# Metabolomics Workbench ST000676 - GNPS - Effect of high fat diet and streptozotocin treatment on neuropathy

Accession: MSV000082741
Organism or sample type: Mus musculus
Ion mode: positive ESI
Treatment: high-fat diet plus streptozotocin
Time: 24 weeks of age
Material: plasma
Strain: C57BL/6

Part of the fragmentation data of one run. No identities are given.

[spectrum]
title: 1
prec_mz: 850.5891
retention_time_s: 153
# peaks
850.5916   100
546.3514   46
791.4595   19
465.2387   12
659.2802   11
487.2839   10
667.4515   7
568.3380   6
659.3080   5
184.0733   3
832.4996   3
790.5265   2
520.2625   2
572.3646   2
214.1466   2
660.2830   1

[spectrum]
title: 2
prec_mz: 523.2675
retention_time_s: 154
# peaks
523.2701   100
403.2091   17
184.0728   16
506.3565   13
331.1562   10
59.0620   10
88.1122   7
463.2348   7
104.1099   7
403.2301   6
185.0753   6
501.7969   6
463.1833   6
460.2249   5
446.2828   4
505.3479   4
505.3227   4
501.8238   4
380.0877   3
321.2049   3
492.8015   2
463.2061   2
89.1160   2
235.1529   2
124.9943   1
463.2593   1
88.1258   1

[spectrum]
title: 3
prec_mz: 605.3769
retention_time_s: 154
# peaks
327.2296   100
605.3777   77
301.1392   45
543.2795   26
301.1552   21
322.2086   12
547.3546   10
544.1780   8
74.1003   7
561.1977   6
561.2913   6
102.1264   6
488.2704   6
184.0707   5
214.9469   4
469.2372   4
327.2583   3
327.3032   3
321.2049   3

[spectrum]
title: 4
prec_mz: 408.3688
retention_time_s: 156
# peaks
195.1226   100
391.3448   77
408.3716   59
133.0853   18
89.0601   14
177.1108   6
151.0956   4
149.0234   3

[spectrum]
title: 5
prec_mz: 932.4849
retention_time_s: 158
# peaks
637.3097   100
654.3370   57
932.4887   19
581.2410   10

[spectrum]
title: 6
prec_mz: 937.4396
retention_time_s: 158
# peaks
937.4464   100
659.2913   95
301.1421   39
637.3088   6
583.3885   3

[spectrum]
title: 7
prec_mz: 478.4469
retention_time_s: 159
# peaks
478.4511   100
88.1123   69
460.2418   9
337.2720   6

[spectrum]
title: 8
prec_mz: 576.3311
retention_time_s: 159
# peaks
531.2742   100
576.3325   97
119.0854   24
397.2009   13
263.1282   10
184.0697   7
133.0648   5
411.1810   5
243.0967   5
559.3203   3
235.1467   3
279.1587   3

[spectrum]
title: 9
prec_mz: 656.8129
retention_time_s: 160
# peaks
639.3142   100
637.3098   99
583.2515   37
656.8108   37
581.2449   34
640.3145   26
654.3311   17
582.2499   9
527.1899   7
525.1825   7
584.2549   7
638.3165   6
526.1873   4
648.2994   4

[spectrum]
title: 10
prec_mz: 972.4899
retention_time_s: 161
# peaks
637.3064   100
654.3339   54
972.4861   33
638.3141   19
581.2446   16
655.3359   6

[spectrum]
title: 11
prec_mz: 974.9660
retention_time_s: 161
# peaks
637.3086   100
974.9648   79
659.2908   64
654.3345   24
638.3101   20
581.2452   10
660.2902   9
639.3165   6
966.4488   5
655.3401   4
640.3174   3

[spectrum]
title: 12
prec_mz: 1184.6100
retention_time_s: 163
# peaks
531.2759   100
1184.6077   53
637.3091   12
548.3010   12
654.3287   6
397.2026   5

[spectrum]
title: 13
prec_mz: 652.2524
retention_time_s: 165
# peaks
635.2906   100
184.0735   30

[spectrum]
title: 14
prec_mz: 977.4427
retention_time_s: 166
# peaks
977.4476   100
659.2911   84
660.2902   9
369.2957   5
660.3206   4
341.1728   3
638.3069   3
341.2420   3

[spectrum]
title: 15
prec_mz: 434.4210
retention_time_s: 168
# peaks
434.4211   100
88.1123   97
417.2197   28
399.3261   15
378.0999   11
417.3390   10
349.1985   8
119.0848   5
393.2680   5
417.1745   4
321.0314   4
361.1769   3
417.3010   3
393.2098   3
417.2573   3

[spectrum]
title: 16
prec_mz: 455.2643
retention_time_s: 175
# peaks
455.2708   100
321.2099   99
395.2493   21
414.2740   17
305.1874   6

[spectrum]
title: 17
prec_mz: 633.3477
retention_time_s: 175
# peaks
633.3475   100
616.1785   30
571.1742   6
498.1569   4
59.0625   4
615.1685   4
103.0861   3
491.2111   3
531.2738   2
557.1581   2
102.1295   2
573.1519   2
560.1623   1
556.1481   1
555.1299   1
184.0741   1
571.2036   1
103.1274   1
556.1659   1
631.3414   1
219.1463   1

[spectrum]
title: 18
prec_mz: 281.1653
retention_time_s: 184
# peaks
151.0276   100
150.0259   61
149.0216   60
281.1650   34
207.0918   19
206.0923   8
121.0295   4
122.0309   4
123.0341   4
205.0827   4

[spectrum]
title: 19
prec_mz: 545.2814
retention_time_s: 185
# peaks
435.1694   100
545.2797   51
229.0007   31
183.0410   11
379.1057   9

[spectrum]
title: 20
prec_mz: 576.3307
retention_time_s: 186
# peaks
531.2760   100
576.3332   99
119.0839   26
397.2010   12
280.1627   11
411.1807   10
263.1304   10
281.1739   7
88.1121   6
279.1533   6
149.0259   5
133.0643   5
206.0888   3

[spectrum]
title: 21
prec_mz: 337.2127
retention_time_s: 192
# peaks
59.0619   100
337.2128   60
201.0474   6
279.1030   5
279.0865   5

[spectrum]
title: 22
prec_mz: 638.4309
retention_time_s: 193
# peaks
638.4303   100
59.0618   14
582.2654   3
621.3201   3
526.1906   2
597.3310   1
603.4854   1

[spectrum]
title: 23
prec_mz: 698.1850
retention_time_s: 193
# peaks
638.1628   100
698.1844   73
594.1694   26
656.1750   10
521.1353   9
638.3013   6
656.1971   5
352.3087   4

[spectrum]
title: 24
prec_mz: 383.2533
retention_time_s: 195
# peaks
323.2260   100
383.2543   55
301.1416   6
341.2359   4
324.2283   4

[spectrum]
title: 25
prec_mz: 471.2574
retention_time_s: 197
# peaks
471.2583   100
328.2925   18
436.2868   11
454.3042   6
411.2484   4
329.2551   3
327.2896   3
454.2845   2
367.2883   1
413.2774   1
329.2365   1
59.0634   1
469.7245   1
413.3448   1
271.2630   1
453.3860   1
436.9544   1
430.2243   1
425.2939   1
327.3081   1

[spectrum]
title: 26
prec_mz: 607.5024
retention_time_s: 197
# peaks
301.1411   100
329.2419   65
607.5010   61
323.2255   54
431.3892   14
165.0906   5

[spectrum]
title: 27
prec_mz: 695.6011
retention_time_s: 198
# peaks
351.3090   100
695.6082   43
580.5385   24
350.3043   6
635.5079   4

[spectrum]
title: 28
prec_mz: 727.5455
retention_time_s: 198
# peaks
667.5212   100
443.2689   20
309.2084   9
383.2497   5
323.2255   4
668.3994   3
544.4105   3

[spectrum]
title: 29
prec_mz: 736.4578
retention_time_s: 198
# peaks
736.4536   100
677.3774   21
553.3796   12
678.4827   5
184.0680   2
617.1824   2
618.1797   2
392.2894   1
676.2639   1
616.1826   1
553.4175   1
574.3702   1
678.5175   1
676.5255   1
676.2272   1
675.2036   1

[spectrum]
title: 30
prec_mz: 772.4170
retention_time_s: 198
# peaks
772.4221   100
712.4845   33
714.4778   19
184.0722   7
554.2509   6
711.4858   5
488.2285   5
487.2324   5
744.4295   4
652.3628   3
308.0824   3
754.5005   3
428.3375   3
427.2040   2
488.2530   2
714.5242   1
503.3104   1
428.2491   1
755.3990   1

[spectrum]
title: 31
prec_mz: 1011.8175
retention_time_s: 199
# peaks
1011.8111   100
667.5206   86
951.6268   14
951.7371   9
727.5299   5
951.6722   4
951.8080   3
975.5629   3

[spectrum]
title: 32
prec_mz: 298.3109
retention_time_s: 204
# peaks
298.3099   100
151.0273   17
150.0259   13
281.1630   10
149.0223   10
256.2620   7
256.9684   4
206.0866   4
207.0930   3
116.1095   2
155.0434   1
122.0341   1
57.0753   1
263.1963   1
257.1430   1
256.9547   1
98.9746   1
207.0737   1
207.1082   1
205.0851   1
71.0875   1
155.0802   1
84.0777   1

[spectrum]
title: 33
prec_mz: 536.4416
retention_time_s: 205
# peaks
536.4443   100
478.3899   77
460.3808   25
442.3696   9
395.3550   7
59.0623   6
503.1126   4
281.0454   3
415.0396   3
414.3674   3
459.3255   2

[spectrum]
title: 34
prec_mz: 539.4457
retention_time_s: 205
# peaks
539.4384   100
261.1108   25
59.0626   18
495.3170   9
481.2783   7
522.1757   6
413.2620   6
119.0935   5
537.6880   4
481.2457   4
453.2782   3
421.3392   3
105.0298   3
167.9902   2

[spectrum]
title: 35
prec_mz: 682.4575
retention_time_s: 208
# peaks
682.4551   100
665.3500   18
637.3475   14
59.0617   9
531.2744   4
622.1701   4
622.3957   4
608.2572   3
119.0843   3
307.1165   3
429.1920   3
637.2993   2
545.2516   2
133.0612   2
411.1940   2
133.0765   2
353.1815   2
665.4211   1
237.1611   1
608.2747   1
529.2784   1
397.1841   1
665.4774   1
665.5249   1
215.1270   1
680.2003   1
531.2521   1
531.3066   1
235.1470   1
505.1674   1
411.1668   1

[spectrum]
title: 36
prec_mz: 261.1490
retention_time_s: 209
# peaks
98.9733   100
99.9798   74
158.9938   55
201.0603   54
160.0020   52
226.1825   49
220.0236   33
140.0026   32
141.0047   26
201.0213   23
180.9875   22
160.0440   21
98.9874   16
88.1095   10

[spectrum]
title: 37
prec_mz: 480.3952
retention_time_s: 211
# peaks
480.3988   100
88.1122   71
463.3814   46
89.1137   24
167.9920   19
445.3678   17
462.2297   7
462.3602   5
439.1360   5
403.3726   5
463.1223   4
392.2799   4
357.3597   3
338.2094   3
239.1458   3
391.2860   3
385.3405   3
202.1384   3
59.0658   2
168.9943   2
267.1832   2

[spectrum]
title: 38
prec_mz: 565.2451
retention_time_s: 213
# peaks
565.2469   100
509.1981   22
223.0529   15
453.1144   11
521.2159   9
509.1703   6
397.0710   6
279.1245   5
377.0864   4
287.1743   3
453.1463   3
205.0387   3
279.1104   2
215.1451   2
175.1177   2
128.9500   2
59.0614   1
173.0720   1
505.2430   1
301.1493   1
287.1228   1

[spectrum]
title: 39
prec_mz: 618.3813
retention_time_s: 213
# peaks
618.3822   100
88.1125   16
559.1744   10
558.1628   3
506.1863   3
601.3939   1
590.3861   1
88.0736   1
413.2652   1
531.2800   1
119.0888   1
601.3420   1
558.1895   1
455.3468   1

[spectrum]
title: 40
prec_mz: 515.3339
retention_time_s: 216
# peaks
515.3358   100
471.3462   26
453.3354   12
414.2673   6
125.1060   6
480.3897   3
413.2708   3
455.3130   3
301.1431   3
336.3376   2
229.1232   2
354.3547   2
231.0968   2
354.3390   1
335.3362   1
498.3002   1
455.2206   1
318.3205   1
175.0392   1
389.3045   1
303.2738   1
498.3264   1
